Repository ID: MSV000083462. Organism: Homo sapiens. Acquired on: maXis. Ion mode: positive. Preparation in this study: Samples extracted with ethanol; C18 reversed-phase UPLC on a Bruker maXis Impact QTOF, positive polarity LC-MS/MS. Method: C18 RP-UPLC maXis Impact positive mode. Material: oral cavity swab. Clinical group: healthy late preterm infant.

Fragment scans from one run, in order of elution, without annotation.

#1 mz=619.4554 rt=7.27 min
   ProductMz          int
-------------------------
     393.979            7
     413.988            7
     455.997            7
     476.005            9
     478.002           16
     540.019           41
     558.031           16
     617.439           10
     619.456          999

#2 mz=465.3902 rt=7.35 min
   ProductMz          int
-------------------------
      71.089          184
      85.103          264
      89.063          999
     133.089          940
     177.117          429
     239.154           88
     283.183          173
     289.167           70
     333.196          109
     463.316           84

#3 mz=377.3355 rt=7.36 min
   ProductMz          int
-------------------------
      71.088          235
      85.105          438
      89.063          999
     105.037           78
     107.071           88
     133.089          665
     149.063          155
     151.100          112
     177.117          123
     195.128          405

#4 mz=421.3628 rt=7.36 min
   ProductMz          int
-------------------------
      71.089          235
      85.103          318
      89.063          999
     133.089          795
     134.093          104
     177.117          132
     180.992          118
     195.127          131
     239.153          243
     274.188           90

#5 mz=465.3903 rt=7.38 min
   ProductMz          int
-------------------------
      71.089          196
      85.105          338
      89.063          999
     133.089          848
     177.117          314
     195.127           61
     239.157           60
     283.179          123
     333.196           57
     463.317           75

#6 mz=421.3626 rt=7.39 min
   ProductMz          int
-------------------------
      71.089           92
      85.104          200
      89.063          999
     133.089          600
     151.100          108
     177.117          160
     180.992          178
     239.154          251
     274.184           85
     333.200           61

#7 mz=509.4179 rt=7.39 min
   ProductMz          int
-------------------------
      71.089          115
      85.104          219
      89.063          759
     127.152           69
     133.089          999
     134.094           70
     177.116          396
     183.217           71
     283.184           89
     327.209           94

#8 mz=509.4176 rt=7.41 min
   ProductMz          int
-------------------------
      71.090           96
      85.105          222
      89.063          921
     133.089          999
     134.092           69
     177.116          397
     183.215           94
     283.182           88
     333.196           71
     340.229           75

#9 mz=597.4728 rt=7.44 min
   ProductMz          int
-------------------------
      71.090           72
      85.105          126
      89.063          645
     113.136           92
     127.152           69
     133.089          999
     134.092           79
     177.116          399
     183.215          120
     384.256           91

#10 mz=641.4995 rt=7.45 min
   ProductMz          int
-------------------------
      85.104          172
      89.063          614
     117.094           85
     127.151           79
     133.090          999
     177.116          377
     183.215          176
     325.206          579
     337.113          364
     428.282           87

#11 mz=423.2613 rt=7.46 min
   ProductMz          int
-------------------------
     134.987          112
     152.998          439
     162.983          349
     180.994          999
     181.997           38
     199.005          160
     237.058           45

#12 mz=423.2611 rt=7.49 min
   ProductMz          int
-------------------------
     134.987           96
     152.998          424
     162.983          332
     180.994          999
     181.997           40
     199.005          155
     237.058           49

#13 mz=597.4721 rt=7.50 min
   ProductMz          int
-------------------------
      85.104          165
      89.063          701
     133.089          999
     134.093           81
     177.115          458
     183.216          186
     221.142           75
     384.256          392
     384.759          175
     415.268           69

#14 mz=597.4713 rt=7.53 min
   ProductMz          int
-------------------------
      85.104          159
      89.063          708
     133.089          999
     134.092           82
     177.116          443
     183.214          159
     362.241           97
     384.256          117
     415.262           99
     595.264          150

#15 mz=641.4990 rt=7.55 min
   ProductMz          int
-------------------------
      71.090           72
      85.103          148
      89.063          724
     133.089          999
     177.116          508
     183.214          215
     221.141           67
     325.206          160
     337.113          140
     459.291           72

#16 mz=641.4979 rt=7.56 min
   ProductMz          int
-------------------------
      71.090           63
      85.104           85
      89.063          699
     117.093           71
     133.089          999
     177.116          396
     183.215          163
     221.145           96
     325.204          199
     337.112          176

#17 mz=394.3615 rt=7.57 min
   ProductMz          int
-------------------------
      71.089          170
      85.106          255
      89.062          999
     107.074          104
     133.088          720
     151.102          186
     159.120          185
     177.115           91
     195.127          600
     377.336          233

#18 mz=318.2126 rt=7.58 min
   ProductMz          int
-------------------------
     105.037          258
     149.063          392
     150.067          351
     161.067          242
     207.057          261
     227.109          214
     233.076          235
     251.086          387
     277.101          278
     318.213          999

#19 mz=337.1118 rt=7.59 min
   ProductMz          int
-------------------------
      95.088           55
     105.037          140
     189.047           71
     207.060          150
     215.027           62
     225.065           72
     227.111           61
     251.085          160
     301.212           61
     337.111          999

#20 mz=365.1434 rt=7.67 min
   ProductMz          int
-------------------------
      89.063           54
     105.038           60
     126.047           65
     207.055           61
     243.103           70
     251.083           85
     362.743           64
     365.144          999

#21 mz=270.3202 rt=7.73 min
   ProductMz          int
-------------------------
      71.088           37
      85.103          104
     189.050           38
     270.320          999

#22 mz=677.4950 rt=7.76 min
   ProductMz          int
-------------------------
     337.110          172
     338.114           27
     365.143          368
     366.146           73
     631.399            8
     675.469           13
     677.495          999

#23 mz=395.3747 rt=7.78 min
   ProductMz          int
-------------------------
      95.088          341
     105.072          334
     131.088          337
     133.103          573
     145.104          977
     147.119          520
     157.105          302
     159.119          999
     173.136          296
     395.374          860

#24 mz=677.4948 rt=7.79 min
   ProductMz          int
-------------------------
     337.110          171
     338.116           20
     365.072            8
     365.143          353
     366.146           57
     367.150            9
     675.471           13
     677.495          999

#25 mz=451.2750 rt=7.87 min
   ProductMz          int
-------------------------
      89.063           64
     133.086           78
     205.162           52
     229.170           50
     233.159           47
     239.152           44
     383.328           55
     395.211           62
     449.316           67
     451.275          999

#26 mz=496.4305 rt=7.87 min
   ProductMz          int
-------------------------
      71.087          130
      85.104          147
      89.062          519
     133.089          999
     177.116          256
     261.116          120
     283.181          298
     493.340          839
     494.348          432
     494.576          360

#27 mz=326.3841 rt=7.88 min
   ProductMz          int
-------------------------
      95.087           25
     184.207           28
     186.225          198
     187.230           36
     197.013           26
     326.384          999

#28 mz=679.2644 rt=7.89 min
   ProductMz          int
-------------------------
     337.111          460
     338.113          108
     365.142          957
     366.146          225
     367.152           25
     677.359           22
     677.495          999

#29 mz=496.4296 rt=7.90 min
   ProductMz          int
-------------------------
      89.062          433
     133.087          886
     151.102          212
     177.116          291
     239.155          160
     283.180          512
     477.340          336
     493.344          999
     494.340          587
     494.575          406

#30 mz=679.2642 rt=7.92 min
   ProductMz          int
-------------------------
     337.110          527
     338.112          102
     365.142          999
     366.147          252
     367.147           36
     677.495          856

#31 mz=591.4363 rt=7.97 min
   ProductMz          int
-------------------------
     411.369          999
     412.373          297
     413.376           50
     429.380           38
     589.439          319
     591.444           23

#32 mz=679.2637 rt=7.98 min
   ProductMz          int
-------------------------
     337.110          429
     338.114           83
     365.142          855
     366.146          172
     367.146           37
     677.493          999

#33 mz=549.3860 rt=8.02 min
   ProductMz          int
-------------------------
     115.078           10
     159.120            8
     233.084           18
     337.110          114
     338.113           24
     421.225           10
     546.415          114
     546.495            8
     547.369          110
     549.385          999

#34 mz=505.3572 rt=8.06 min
   ProductMz          int
-------------------------
     156.079           21
     186.094           13
     337.169           27
     377.202           18
     501.389           12
     502.330           31
     502.388          205
     503.340           57
     503.392           69
     505.359          999

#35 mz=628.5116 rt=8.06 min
   ProductMz          int
-------------------------
      89.062          861
     133.087          999
     134.094          334
     177.114          699
     285.285          261
     337.112          382
     365.139          236
     611.483          309
     625.057          508
     625.420          401

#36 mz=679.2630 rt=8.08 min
   ProductMz          int
-------------------------
     337.110          482
     338.114           83
     365.142          999
     366.145          204
     367.148           26
     677.493          129

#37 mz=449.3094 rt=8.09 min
   ProductMz          int
-------------------------
     123.085           23
     133.090           62
     147.119           22
     202.174           25
     389.343           28
     407.078           23
     435.355           22
     447.315           51
     449.310          999

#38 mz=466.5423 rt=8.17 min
   ProductMz          int
-------------------------
     119.085           15
     242.287           22
     463.326          118
     464.329          103
     466.543          999

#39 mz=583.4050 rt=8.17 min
   ProductMz          int
-------------------------
     177.116           23
     263.002           32
     267.160           40
     337.108           33
     447.293           24
     465.371           23
     558.026           43
     581.378           54
     581.432           35
     583.404          999

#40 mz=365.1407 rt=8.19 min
   ProductMz          int
-------------------------
     105.039           40
     163.078           57
     243.104           86
     365.141          999

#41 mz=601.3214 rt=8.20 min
   ProductMz          int
-------------------------
     179.070          100
     259.038          141
     315.101          308
     316.105           42
     471.184          102
     499.250           81
     527.247          147
     528.251           42
     545.258          167
     601.321          999

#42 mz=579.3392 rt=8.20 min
   ProductMz          int
-------------------------
     180.992          488
     199.003          103
     216.993           89
     219.008           86
     235.003          328
     237.056           95
     244.988          188
     262.999          999
     264.002          100
     319.063          175

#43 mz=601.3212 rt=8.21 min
   ProductMz          int
-------------------------
     179.070          124
     259.038          156
     315.101          366
     316.104           52
     471.183          101
     499.252          100
     527.247          168
     545.258          144
     546.262           48
     601.322          999

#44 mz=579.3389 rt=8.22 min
   ProductMz          int
-------------------------
     162.981           78
     180.992          455
     199.003           85
     216.993           77
     235.003          317
     237.055           92
     244.988          182
     262.999          999
     264.002           87
     319.062          149

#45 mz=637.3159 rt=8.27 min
   ProductMz          int
-------------------------
     147.119           60
     337.028          230
     393.092          332
     394.096           55
     525.188          303
     526.193           82
     581.252          999
     582.255          341
     583.258           58
     637.316          402

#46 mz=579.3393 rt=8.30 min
   ProductMz          int
-------------------------
     180.991          455
     199.004          144
     216.993          121
     235.003          396
     237.057          143
     244.985          240
     262.999          999
     319.063          149
     576.428          153
     577.414          263

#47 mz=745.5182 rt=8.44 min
   ProductMz          int
-------------------------
     133.087           16
     177.094           13
     184.078           19
     309.280           17
     310.284           30
     311.288           18
     337.109           29
     743.502           35
     745.519          999

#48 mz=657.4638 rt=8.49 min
   ProductMz          int
-------------------------
     311.284           22
     337.110           18
     338.113           18
     339.110           22
     365.141           11
     638.314           11
     654.464           12
     655.436           19
     655.481           23
     657.464          999

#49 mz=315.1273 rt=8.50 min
   ProductMz          int
-------------------------
     105.035          309
     106.039           39
     149.061          999
     150.066          104

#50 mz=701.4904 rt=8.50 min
   ProductMz          int
-------------------------
      99.082           44
     117.092           67
     163.079           56
     184.075           58
     365.141          127
     407.063           41
     659.298           40
     698.477           68
     699.497          114
     701.491          999

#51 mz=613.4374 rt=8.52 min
   ProductMz          int
-------------------------
     133.086           16
     309.280           11
     317.177           50
     427.365           18
     433.350           14
     610.348           11
     610.433           16
     611.416          180
     611.915          128
     613.438          999

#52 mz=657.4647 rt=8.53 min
   ProductMz          int
-------------------------
     337.110           50
     339.111           63
     654.379           36
     654.475           48
     654.896           33
     655.448           78
     657.465          999

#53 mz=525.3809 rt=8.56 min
   ProductMz          int
-------------------------
     123.118           24
     163.076           32
     187.151           27
     313.279           31
     522.346           23
     522.602          123
     523.365          227
     523.609          100
     525.385          999

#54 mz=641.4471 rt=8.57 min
   ProductMz          int
-------------------------
     117.093           25
     189.114           22
     227.131           18
     325.203           87
     326.208           26
     337.109           85
     621.428           15
     638.460           18
     639.433           30
     641.445          999

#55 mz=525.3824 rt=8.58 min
   ProductMz          int
-------------------------
     211.094           94
     522.368           73
     522.604          251
     523.367          951
     523.611          139
     525.382          999

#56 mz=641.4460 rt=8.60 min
   ProductMz          int
-------------------------
     175.134           24
     305.163           18
     325.203           53
     326.205           17
     337.106           37
     505.338           16
     563.379           17
     638.438           18
     639.407           24
     641.444          999

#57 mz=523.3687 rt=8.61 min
   ProductMz          int
-------------------------
     337.114           48
     483.340           51
     521.344          322
     523.369          999

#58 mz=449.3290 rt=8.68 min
   ProductMz          int
-------------------------
     446.249           48
     446.309           48
     447.302           53
     447.345           58
     449.328          999

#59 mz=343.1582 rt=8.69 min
   ProductMz          int
-------------------------
     105.035          996
     106.038          117
     163.077          999
     164.083           72
     341.269           39

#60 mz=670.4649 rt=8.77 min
   ProductMz          int
-------------------------
     117.092           25
     175.135           39
     325.198           19
     389.252           17
     505.338           21
     667.449           35
     667.519           61
     668.469           31
     668.529           50
     670.464          999
